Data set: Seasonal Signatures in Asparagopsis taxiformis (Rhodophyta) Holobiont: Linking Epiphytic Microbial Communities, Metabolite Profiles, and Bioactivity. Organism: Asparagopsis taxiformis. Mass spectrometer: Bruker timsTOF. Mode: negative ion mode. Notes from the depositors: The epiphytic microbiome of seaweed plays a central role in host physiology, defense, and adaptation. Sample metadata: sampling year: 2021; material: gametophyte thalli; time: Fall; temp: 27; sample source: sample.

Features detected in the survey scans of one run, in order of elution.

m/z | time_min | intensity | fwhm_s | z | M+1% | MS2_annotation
408.830 | 6.73 | 1.1e4 | 8 | - | - |
126.905 | 6.75 | 4.4e5 | 61 | - | - |
380.714 | 6.75 | 8.6e3 | 13 | - | - |
291.200 | 6.75 | 5.6e3 | 10 | - | - |
188.905 | 6.75 | 3.7e3 | 8 | - | - |
404.834 | 6.75 | 3.5e3 | 14 | - | - |
288.738 | 6.77 | 6.3e3 | 60 | - | - |
294.762 | 6.79 | 8.5e3 | 35 | - | - |
512.683 | 6.79 | 7.1e3 | 6 | - | - |
510.685 | 6.79 | 4.2e3 | 7 | - | - |
514.682 | 6.79 | 4.2e3 | 7 | - | - |
292.764 | 6.81 | 8.7e3 | 32 | - | - |
290.766 | 6.81 | 3.5e3 | 32 | - | - |
211.134 | 6.83 | 5.0e4 | 7 | 1 | 12 | C12H19O3-
167.144 | 6.83 | 1.5e4 | 6 | - | - |
154.064 | 6.83 | 9.9e3 | 6 | - | - |
258.844 | 6.83 | 3.8e3 | 8 | - | - |
400.868 | 6.85 | 4.8e3 | 53 | - | - |
317.215 | 6.87 | 1.1e4 | 8 | 1 | 20 |
594.963 | 6.87 | 4.9e3 | 6 | - | - |
359.186 | 6.89 | 4.1e3 | 5 | - | - |
312.914 | 6.89 | 3.9e3 | 53 | - | - |
311.169 | 6.91 | 1.0e4 | 10 | 1 | 23 |
286.838 | 6.91 | 3.8e3 | 5 | - | - |
122.968 | 6.96 | 6.8e3 | 86 | - | - |
240.752 | 6.97 | 1.2e4 | 6 | - | - |
332.728 | 6.97 | 1.1e4 | 14 | - | - |
334.726 | 6.97 | 1.1e4 | 16 | - | - |
206.950 | 6.97 | 6.3e3 | 80 | - | - |
236.755 | 6.97 | 4.2e3 | 6 | - | - |
504.576 | 6.97 | 4.0e3 | 5 | - | - |
212.838 | 6.97 | 3.2e3 | 35 | - | - |
305.216 | 6.99 | 4.4e3 | 8 | - | - |
502.578 | 6.99 | 4.2e3 | 5 | - | - |
188.939 | 7.01 | 1.8e4 | 80 | - | - |
466.647 | 7.01 | 1.3e4 | 13 | - | - |
228.932 | 7.01 | 1.0e4 | 72 | - | - |
334.896 | 7.01 | 8.0e3 | 52 | - | - |
294.904 | 7.01 | 6.6e3 | 54 | - | - |
464.649 | 7.01 | 6.6e3 | 12 | - | - |
468.645 | 7.01 | 6.2e3 | 14 | - | - |
344.828 | 7.05 | 2.3e4 | 5 | - | - |
199.170 | 7.07 | 2.8e4 | 6 | 1 | 15 |
182.825 | 7.11 | 4.8e4 | 7 | - | - |
184.823 | 7.11 | 2.6e4 | 6 | - | - |
180.842 | 7.11 | 1.5e4 | 6 | - | - |
423.660 | 7.11 | 4.3e3 | 7 | - | - |
425.657 | 7.11 | 3.3e3 | 6 | - | - |
180.827 | 7.13 | 2.4e4 | 7 | - | - |
178.844 | 7.13 | 1.6e4 | 6 | - | - |
140.919 | 7.13 | 3.9e3 | 7 | - | - |
142.917 | 7.13 | 3.6e3 | 8 | - | - |
470.725 | 7.15 | 4.0e3 | 6 | - | - |
325.185 | 7.17 | 1.1e4 | 11 | 1 | 23 |
293.178 | 7.22 | 6.8e3 | 6 | - | - |
352.750 | 7.22 | 6.0e3 | 6 | - | - |
350.752 | 7.22 | 5.0e3 | 6 | - | - |
343.192 | 7.26 | 1.2e4 | 6 | 1 | 24 |
188.939 | 7.29 | 1.8e4 | 72 | - | - |
294.904 | 7.31 | 6.8e3 | 59 | - | - |
312.914 | 7.33 | 3.5e3 | 53 | - | - |
228.932 | 7.36 | 9.9e3 | 64 | - | - |
170.845 | 7.38 | 1.4e4 | 30 | - | - |
299.260 | 7.40 | 3.2e3 | 16 | - | - |
339.200 | 7.42 | 1.1e4 | 10 | 1 | 24 |
225.186 | 7.43 | 7.4e3 | 5 | - | - |
334.896 | 7.43 | 7.1e3 | 50 | - | - |
421.102 | 7.45 | 3.8e3 | 5 | - | - |
423.100 | 7.45 | 3.5e3 | 5 | - | - |
653.301 | 7.47 | 3.7e3 | 6 | 1 | 36 |
337.205 | 7.49 | 3.4e3 | 4 | - | - |
276.799 | 7.55 | 9.7e3 | 21 | - | - |
213.186 | 7.55 | 9.1e3 | 7 | - | - |
716.944 | 7.55 | 4.9e3 | 9 | - | - |
343.191 | 7.59 | 2.6e4 | 6 | 1 | 25 |
510.569 | 7.59 | 3.4e3 | 5 | - | - |
496.689 | 7.61 | 1.3e4 | 6 | - | - |
498.687 | 7.61 | 1.0e4 | 6 | - | - |
494.691 | 7.61 | 9.1e3 | 6 | - | - |
473.282 | 7.63 | 9.8e3 | 6 | - | - |
345.247 | 7.65 | 2.4e4 | 9 | 1 | 22 |
297.244 | 7.65 | 4.9e3 | 9 | - | - |
401.150 | 7.65 | 3.3e3 | 8 | - | - |
206.950 | 7.72 | 6.8e3 | 70 | - | - |
221.155 | 7.72 | 5.2e3 | 12 | - | - |
421.102 | 7.74 | 4.7e3 | 6 | - | - |
423.100 | 7.74 | 4.5e3 | 6 | - | - |
299.201 | 7.79 | 4.5e3 | 5 | - | - |
195.139 | 7.83 | 4.2e3 | 8 | - | - |
233.155 | 7.88 | 9.9e3 | 6 | - | - |
760.916 | 7.88 | 3.3e3 | 10 | - | - |
239.202 | 7.91 | 1.1e4 | 5 | 1 | 19 |
391.249 | 7.93 | 4.4e3 | 5 | - | - |
255.233 | 7.99 | 5.2e4 | 9 | 1 | 19 |
594.564 | 7.99 | 6.7e3 | 7 | - | - |
592.566 | 7.99 | 5.9e3 | 7 | - | - |
596.561 | 7.99 | 4.2e3 | 7 | - | - |
718.440 | 8.01 | 3.3e3 | 7 | - | - |
227.202 | 8.03 | 3.8e5 | 6 | 1 | 16 |
638.513 | 8.03 | 1.8e4 | 6 | - | - |
640.511 | 8.03 | 1.5e4 | 6 | - | - |
636.515 | 8.03 | 1.3e4 | 7 | - | - |
634.517 | 8.03 | 5.7e3 | 5 | - | - |
160.843 | 8.03 | 5.2e3 | 12 | - | - |
351.780 | 8.03 | 4.9e3 | 5 | - | - |
642.509 | 8.03 | 4.6e3 | 7 | - | - |
353.778 | 8.03 | 4.3e3 | 6 | - | - |
172.911 | 8.07 | 7.6e3 | 7 | - | - |
253.217 | 8.07 | 7.0e3 | 6 | - | - |
840.824 | 8.09 | 8.7e3 | 7 | 1 | 24 |
250.145 | 8.13 | 1.9e4 | 5 | - | - |
393.265 | 8.13 | 4.3e3 | 5 | - | - |
435.176 | 8.20 | 3.7e3 | 5 | - | - |
269.285 | 8.21 | 6.8e3 | 6 | - | - |
624.497 | 8.21 | 5.3e3 | 7 | - | - |
622.499 | 8.21 | 4.1e3 | 6 | - | - |
626.495 | 8.21 | 3.5e3 | 7 | - | - |
175.007 | 8.23 | 1.1e4 | 6 | - | - |
666.059 | 8.23 | 4.8e3 | 6 | - | - |
205.160 | 8.29 | 1.7e5 | 7 | 1 | 16 |
253.217 | 8.37 | 1.7e5 | 7 | 1 | 17 |
307.137 | 8.37 | 3.9e3 | 7 | - | - |
190.984 | 8.37 | 3.7e3 | 5 | - | - |
379.275 | 8.43 | 7.5e3 | 6 | - | - |
281.248 | 8.45 | 9.8e3 | 18 | 1 | 24 |
240.751 | 8.45 | 4.4e3 | 7 | - | - |
762.931 | 8.45 | 3.4e3 | 6 | - | - |
431.688 | 8.47 | 1.8e4 | 6 | 1 | 12 |
429.690 | 8.47 | 1.2e4 | 6 | - | - |
238.753 | 8.47 | 4.4e3 | 8 | - | - |
427.692 | 8.47 | 3.4e3 | 5 | - | - |
241.217 | 8.51 | 2.0e5 | 6 | 1 | 16 |
353.306 | 8.57 | 2.5e4 | 7 | 1 | 22 |
331.056 | 8.57 | 5.5e3 | 6 | - | - |
233.155 | 8.59 | 3.2e3 | 5 | - | - |
216.833 | 8.62 | 1.4e4 | 85 | - | - |
214.835 | 8.62 | 6.7e3 | 80 | - | - |
218.831 | 8.62 | 6.1e3 | 92 | - | - |
842.839 | 8.64 | 4.5e3 | 7 | - | - |
511.597 | 8.68 | 4.2e3 | 5 | - | - |
509.599 | 8.68 | 4.1e3 | 6 | - | - |
484.305 | 8.70 | 1.0e4 | 5 | 1 | 33 |
429.247 | 8.70 | 5.4e3 | 69 | - | - |
279.233 | 8.72 | 2.2e4 | 8 | 1 | 21 |
412.343 | 8.77 | 1.2e4 | 6 | - | - |
334.312 | 8.77 | 5.6e3 | 6 | - | - |
352.322 | 8.79 | 2.1e4 | 7 | - | - |
267.233 | 8.81 | 3.2e4 | 8 | 1 | 16 |
351.290 | 8.81 | 1.2e4 | 7 | 1 | 29 |
534.302 | 8.81 | 7.8e3 | 5 | - | - |
481.332 | 8.81 | 4.5e3 | 7 | - | - |
350.306 | 8.84 | 5.0e3 | 18 | 1 | 29 |
428.337 | 8.86 | 4.0e3 | 10 | - | - |
467.231 | 8.92 | 4.6e3 | 70 | - | - |
255.233 | 8.98 | 1.5e6 | 7 | 1 | 17 |
690.282 | 8.98 | 1.8e4 | 36 | 1 | 30 |
585.527 | 8.98 | 1.8e4 | 7 | 1 | 38 |
337.236 | 8.98 | 3.4e3 | 7 | - | - |
323.220 | 9.01 | 6.2e3 | 7 | - | - |
295.226 | 9.01 | 6.1e3 | 7 | - | - |
284.259 | 9.03 | 8.3e3 | 32 | 1 | 21 |
595.472 | 9.03 | 3.3e3 | 45 | 1 | 46 |
658.277 | 9.06 | 1.6e4 | 17 | 1 | 32 |
672.292 | 9.06 | 1.1e4 | 17 | 1 | 28 |
331.288 | 9.06 | 4.0e3 | 37 | - | - |
303.233 | 9.13 | 7.3e3 | 7 | - | - |
676.272 | 9.13 | 6.8e3 | 41 | - | - |
487.192 | 9.13 | 4.3e3 | 13 | - | - |
489.189 | 9.16 | 5.3e3 | 9 | - | - |
281.249 | 9.21 | 1.9e5 | 9 | 1 | 21 |
516.288 | 9.21 | 5.0e3 | 28 | 1 | 33 |
666.303 | 9.21 | 3.3e3 | 30 | - | - |
700.323 | 9.23 | 2.9e4 | 25 | 1 | 32 |
295.264 | 9.23 | 1.7e4 | 9 | 1 | 18 |
468.227 | 9.23 | 3.6e3 | 8 | 1 | 41 |
686.308 | 9.26 | 5.2e4 | 28 | 1 | 30 |
369.301 | 9.26 | 5.2e3 | 17 | 1 | 30 |
680.317 | 9.26 | 4.8e3 | 26 | - | - |
695.312 | 9.29 | 1.8e4 | 6 | - | - |
681.297 | 9.29 | 1.2e4 | 6 | - | - |
172.911 | 9.40 | 7.9e3 | 7 | - | - |
407.265 | 9.42 | 1.0e5 | 63 | 1 | 29 |
269.249 | 9.47 | 2.1e5 | 8 | 1 | 19 |
443.242 | 9.47 | 4.9e4 | 49 | 1 | 32 |
453.270 | 9.47 | 3.2e4 | 36 | 1 | 31 |
467.286 | 9.47 | 2.5e4 | 57 | 1 | 31 |
599.543 | 9.47 | 4.7e3 | 8 | - | - |
479.374 | 9.52 | 2.4e4 | 7 | - | - |
323.259 | 9.52 | 1.9e4 | 10 | 1 | 22 |
605.478 | 9.55 | 6.3e3 | 38 | 1 | 43 |
282.281 | 9.55 | 5.7e3 | 12 | - | - |
242.176 | 9.58 | 9.2e4 | 13 | 1 | 16 | C13H24NO3-
157.123 | 9.58 | 4.7e4 | 13 | 1 | 11 |
591.463 | 9.58 | 1.1e4 | 33 | 1 | 40 |
488.257 | 9.58 | 4.7e3 | 11 | 1 | 30 |
658.277 | 9.61 | 6.2e4 | 11 | 1 | 30 |
672.293 | 9.61 | 2.9e4 | 11 | 1 | 30 |
652.286 | 9.61 | 5.9e3 | 11 | 1 | 30 |
648.248 | 9.61 | 4.6e3 | 11 | - | - |
638.270 | 9.61 | 3.4e3 | 11 | - | - |
612.271 | 9.61 | 3.4e3 | 11 | - | - |
395.316 | 9.67 | 8.2e3 | 7 | - | - |
720.294 | 9.67 | 8.1e3 | 10 | 1 | 32 |
328.286 | 9.67 | 4.6e3 | 10 | - | - |
295.264 | 9.73 | 1.4e5 | 8 | 1 | 20 |
396.218 | 9.73 | 1.1e4 | 5 | - | - |
369.301 | 9.83 | 1.3e4 | 7 | - | - |
339.327 | 9.89 | 8.5e3 | 10 | 1 | 28 |
473.282 | 9.89 | 4.5e3 | 33 | - | - |
658.277 | 9.92 | 1.3e5 | 10 | 1 | 29 |
700.324 | 9.92 | 7.2e4 | 14 | 1 | 31 |
672.293 | 9.92 | 4.7e4 | 10 | 1 | 27 |
516.288 | 9.92 | 1.4e4 | 15 | 1 | 28 |
640.303 | 9.92 | 1.1e4 | 15 | 1 | 33 |
488.257 | 9.92 | 1.0e4 | 10 | 1 | 26 |
409.405 | 9.92 | 9.6e3 | 41 | 1 | 30 |
676.278 | 9.92 | 9.0e3 | 15 | 1 | 29 |
612.271 | 9.92 | 8.0e3 | 10 | 1 | 35 |
391.021 | 9.92 | 7.6e3 | 12 | - | - |
476.276 | 9.92 | 5.9e3 | 15 | 1 | 34 |
496.282 | 9.92 | 5.2e3 | 14 | 1 | 37 |
405.037 | 9.92 | 4.9e3 | 12 | - | - |
648.248 | 9.92 | 4.7e3 | 10 | - | - |
448.244 | 9.92 | 4.4e3 | 10 | - | - |
468.250 | 9.92 | 3.9e3 | 10 | - | - |
666.302 | 9.92 | 3.8e3 | 17 | 1 | 44 |
686.308 | 9.95 | 2.1e5 | 15 | 1 | 31 |
613.560 | 9.95 | 1.1e4 | 7 | 1 | 43 |
297.280 | 9.95 | 7.6e3 | 9 | - | - |
332.297 | 9.95 | 6.3e3 | 15 | 1 | 25 |
313.294 | 9.95 | 5.2e3 | 17 | - | - |
441.263 | 9.95 | 5.1e3 | 71 | - | - |
556.301 | 9.95 | 4.6e3 | 15 | - | - |
283.264 | 9.98 | 5.4e5 | 9 | 1 | 20 |
365.342 | 10.01 | 1.2e4 | 12 | 1 | 32 |
124.924 | 10.06 | 8.3e3 | 131 | - | - |
140.938 | 10.06 | 3.8e3 | 97 | - | - |
397.332 | 10.09 | 6.0e3 | 12 | 1 | 25 |
626.271 | 10.12 | 3.6e3 | 14 | - | - |
445.368 | 10.14 | 4.4e4 | 10 | 1 | 34 |
935.594 | 10.14 | 7.1e3 | 10 | 1 | 52 |
949.609 | 10.14 | 6.7e3 | 10 | 1 | 56 |
405.286 | 10.14 | 6.4e3 | 78 | - | - |
925.565 | 10.14 | 3.2e3 | 12 | 1 | 71 |
720.293 | 10.26 | 1.4e4 | 11 | 1 | 31 |
451.293 | 10.26 | 1.1e4 | 110 | 1 | 29 |
328.286 | 10.26 | 8.4e3 | 11 | - | - |
734.308 | 10.26 | 4.1e3 | 8 | - | - |
309.280 | 10.29 | 1.1e4 | 9 | - | - |
126.922 | 10.29 | 8.6e3 | 133 | - | - |
389.309 | 10.36 | 1.4e5 | 79 | 1 | 27 |
375.293 | 10.36 | 9.3e4 | 72 | 1 | 27 |
459.327 | 10.39 | 1.5e4 | 9 | 1 | 35 |
365.265 | 10.42 | 4.3e3 | 50 | - | - |
230.831 | 10.42 | 3.5e3 | 138 | - | - |
630.510 | 10.42 | 3.4e3 | 24 | 1 | 53 |
329.288 | 10.48 | 1.0e5 | 116 | 1 | 25 |
686.308 | 10.48 | 9.7e4 | 15 | 1 | 29 |
700.324 | 10.48 | 3.4e4 | 15 | 1 | 33 |
297.280 | 10.48 | 1.5e4 | 9 | - | - |
676.277 | 10.48 | 7.7e3 | 16 | 1 | 40 |
377.295 | 10.48 | 6.3e3 | 68 | - | - |
228.833 | 10.51 | 6.9e3 | 137 | - | - |
668.318 | 10.60 | 3.0e4 | 11 | 1 | 32 |
682.333 | 10.60 | 1.3e4 | 9 | 1 | 30 |
975.626 | 10.60 | 3.9e3 | 13 | 1 | 74 |
662.327 | 10.60 | 3.3e3 | 9 | - | - |
745.510 | 10.63 | 8.1e3 | 11 | 1 | 40 |
759.526 | 10.63 | 5.9e3 | 9 | 1 | 49 |
961.610 | 10.63 | 5.1e3 | 13 | 1 | 54 |
226.835 | 10.63 | 3.5e3 | 138 | - | - |
720.294 | 10.66 | 1.0e4 | 13 | 1 | 31 |
328.286 | 10.66 | 5.3e3 | 13 | - | - |
832.323 | 10.66 | 5.1e3 | 28 | 1 | 37 |
734.309 | 10.66 | 4.6e3 | 19 | - | - |
459.327 | 10.69 | 7.6e3 | 9 | - | - |
832.677 | 10.69 | 6.1e3 | 67 | - | - |
818.308 | 10.69 | 5.1e3 | 32 | - | - |
326.270 | 10.72 | 4.9e4 | 9 | 1 | 20 |
112.986 | 10.72 | 3.1e4 | 99 | - | - |
736.288 | 10.72 | 1.5e4 | 15 | 1 | 29 |
775.557 | 10.72 | 1.4e4 | 22 | 1 | 50 |
344.281 | 10.72 | 1.1e4 | 15 | 1 | 32 |
789.572 | 10.72 | 1.0e4 | 22 | 1 | 48 |
282.281 | 10.72 | 9.5e3 | 11 | - | - |
690.283 | 10.72 | 8.9e3 | 13 | 1 | 30 |
765.529 | 10.72 | 5.4e3 | 22 | 1 | 42 |
726.260 | 10.72 | 5.2e3 | 11 | - | - |
409.311 | 10.72 | 3.3e3 | 11 | - | - |
395.389 | 10.76 | 1.6e4 | 21 | 1 | 34 |
461.363 | 10.76 | 1.2e4 | 8 | - | - |
715.609 | 10.76 | 8.4e3 | 65 | - | - |
311.296 | 10.76 | 7.7e3 | 13 | - | - |
732.294 | 10.76 | 4.6e3 | 9 | - | - |
130.944 | 10.76 | 3.9e3 | 44 | - | - |
403.325 | 10.76 | 3.8e3 | 89 | 1 | 39 |
691.580 | 10.76 | 3.4e3 | 69 | - | - |
687.578 | 10.79 | 1.6e5 | 69 | 1 | 53 |
162.982 | 10.79 | 2.3e4 | 8 | - | - |
306.200 | 10.79 | 1.1e4 | 79 | - | - |
417.340 | 10.79 | 4.5e3 | 80 | - | - |
656.307 | 10.79 | 3.7e3 | 19 | - | - |
485.271 | 10.79 | 3.5e3 | 65 | - | - |
785.542 | 10.82 | 4.2e3 | 19 | 1 | 62 |
771.526 | 10.85 | 6.9e3 | 19 | 1 | 39 |
357.320 | 10.85 | 3.5e3 | 45 | - | - |
336.327 | 10.88 | 1.6e5 | 8 | 1 | 24 |
617.482 | 10.88 | 1.1e5 | 77 | 1 | 51 |
641.573 | 10.88 | 3.4e4 | 42 | 1 | 56 |
785.669 | 10.88 | 2.5e4 | 61 | 1 | 60 |
475.386 | 10.88 | 2.4e4 | 73 | - | - |
396.348 | 10.88 | 1.4e4 | 8 | - | - |
611.329 | 10.88 | 8.5e3 | 55 | 1 | 49 |
620.484 | 10.88 | 8.2e3 | 73 | 1 | 35 |
172.958 | 10.88 | 7.3e3 | 15 | - | - |
232.925 | 10.88 | 6.6e3 | 9 | - | - |
701.542 | 10.88 | 5.8e3 | 42 | 1 | 54 |
723.454 | 10.88 | 5.4e3 | 71 | - | - |
761.578 | 10.88 | 4.8e3 | 65 | 1 | 67 |
467.232 | 10.88 | 4.2e3 | 45 | - | - |
221.067 | 10.88 | 3.7e3 | 75 | - | - |
654.302 | 10.91 | 6.5e4 | 9 | 1 | 31 |
484.305 | 10.91 | 4.3e4 | 9 | 1 | 32 |
597.368 | 10.91 | 6.6e3 | 54 | 1 | 57 |
547.422 | 10.91 | 6.6e3 | 82 | - | - |
727.562 | 10.91 | 5.7e3 | 17 | 1 | 50 |
523.275 | 10.91 | 4.0e3 | 11 | - | - |
359.015 | 10.91 | 3.8e3 | 9 | - | - |
719.548 | 10.91 | 3.6e3 | 22 | 1 | 44 |
759.617 | 10.91 | 3.2e3 | 67 | 1 | 69 |
312.291 | 10.94 | 1.8e5 | 15 | 1 | 21 |
694.270 | 10.94 | 1.3e5 | 13 | 1 | 28 |
677.549 | 10.94 | 8.9e4 | 26 | 1 | 53 |
701.594 | 10.94 | 7.9e4 | 53 | 1 | 54 |
533.352 | 10.94 | 5.1e4 | 53 | 1 | 44 |
239.078 | 10.94 | 3.4e4 | 81 | 1 | 16 |
690.580 | 10.94 | 1.2e4 | 71 | - | - |
598.275 | 10.94 | 9.4e3 | 13 | 1 | 34 |
821.646 | 10.94 | 7.2e3 | 30 | 1 | 68 |
569.329 | 10.94 | 6.0e3 | 23 | 1 | 39 |
729.625 | 10.94 | 4.7e3 | 49 | 1 | 62 |
423.421 | 10.94 | 4.4e3 | 39 | - | - |
578.269 | 10.94 | 4.1e3 | 15 | 1 | 37 |
638.287 | 10.94 | 3.5e3 | 15 | - | - |
704.299 | 10.98 | 5.9e5 | 15 | 1 | 30 |
718.314 | 10.98 | 5.8e5 | 15 | 1 | 30 |
473.385 | 10.98 | 2.1e5 | 66 | 1 | 36 |
509.362 | 10.98 | 1.7e5 | 44 | 1 | 36 |
653.459 | 10.98 | 3.2e4 | 31 | 1 | 52 |
579.357 | 10.98 | 3.0e4 | 74 | 1 | 44 |
587.339 | 10.98 | 3.0e4 | 53 | 1 | 49 |
423.027 | 10.98 | 2.9e4 | 15 | 1 | 12 |
551.363 | 10.98 | 1.9e4 | 52 | 1 | 42 |
593.374 | 10.98 | 1.8e4 | 57 | 1 | 45 |
365.164 | 10.98 | 1.4e4 | 74 | 1 | 31 |
409.012 | 10.98 | 1.4e4 | 15 | - | - |
117.929 | 10.98 | 1.1e4 | 55 | - | - |
501.412 | 10.98 | 7.7e3 | 61 | - | - |
705.581 | 10.98 | 7.0e3 | 28 | 1 | 54 |
476.387 | 10.98 | 6.6e3 | 66 | 1 | 23 |
481.332 | 10.98 | 6.2e3 | 8 | - | - |
525.311 | 10.98 | 4.4e3 | 66 | - | - |
419.151 | 10.98 | 4.0e3 | 90 | - | - |
533.406 | 11.01 | 1.2e5 | 61 | 1 | 41 |
116.929 | 11.01 | 9.3e4 | 56 | - | - |
619.483 | 11.01 | 2.4e4 | 79 | - | - |
677.449 | 11.01 | 7.9e3 | 52 | 1 | 62 |
481.426 | 11.01 | 7.5e3 | 6 | - | - |
380.714 | 11.01 | 7.5e3 | 48 | - | - |
704.596 | 11.01 | 7.2e3 | 45 | - | - |
452.017 | 11.01 | 6.0e3 | 9 | - | - |
293.176 | 11.01 | 6.0e3 | 178 | - | - |
114.934 | 11.01 | 5.4e3 | 50 | - | - |
328.286 | 11.01 | 4.9e3 | 11 | - | - |
549.383 | 11.01 | 4.3e3 | 73 | 1 | 51 |
118.918 | 11.01 | 4.0e3 | 65 | - | - |
710.265 | 11.01 | 3.6e3 | 17 | - | - |
755.528 | 11.01 | 3.2e3 | 28 | 1 | 64 |
821.542 | 11.04 | 2.0e5 | 11 | 1 | 50 |
835.557 | 11.04 | 1.3e5 | 11 | 1 | 49 |
811.513 | 11.04 | 4.5e4 | 11 | 1 | 49 |
305.198 | 11.04 | 4.3e4 | 82 | - | - |
775.537 | 11.04 | 1.5e4 | 9 | 1 | 48 |
682.333 | 11.04 | 6.4e3 | 9 | 1 | 37 |
479.305 | 11.04 | 3.2e3 | 49 | - | - |
521.392 | 11.07 | 4.1e4 | 84 | - | - |
648.312 | 11.07 | 2.8e4 | 11 | 1 | 36 |
668.318 | 11.07 | 2.3e4 | 11 | 1 | 31 |
662.328 | 11.07 | 1.6e4 | 9 | 1 | 35 |
831.675 | 11.07 | 9.2e3 | 72 | - | - |
100.934 | 11.07 | 7.5e3 | 99 | - | - |
182.989 | 11.07 | 4.3e3 | 178 | - | - |
241.075 | 11.07 | 4.0e3 | 80 | - | - |
127.001 | 11.07 | 3.6e3 | 57 | - | - |
695.547 | 11.07 | 3.3e3 | 26 | - | - |
352.286 | 11.07 | 3.2e3 | 7 | - | - |
449.294 | 11.10 | 5.2e4 | 96 | 1 | 35 |
663.488 | 11.10 | 9.6e3 | 84 | 1 | 56 |
351.203 | 11.10 | 3.9e3 | 105 | - | - |
311.296 | 11.13 | 2.1e4 | 9 | - | - |
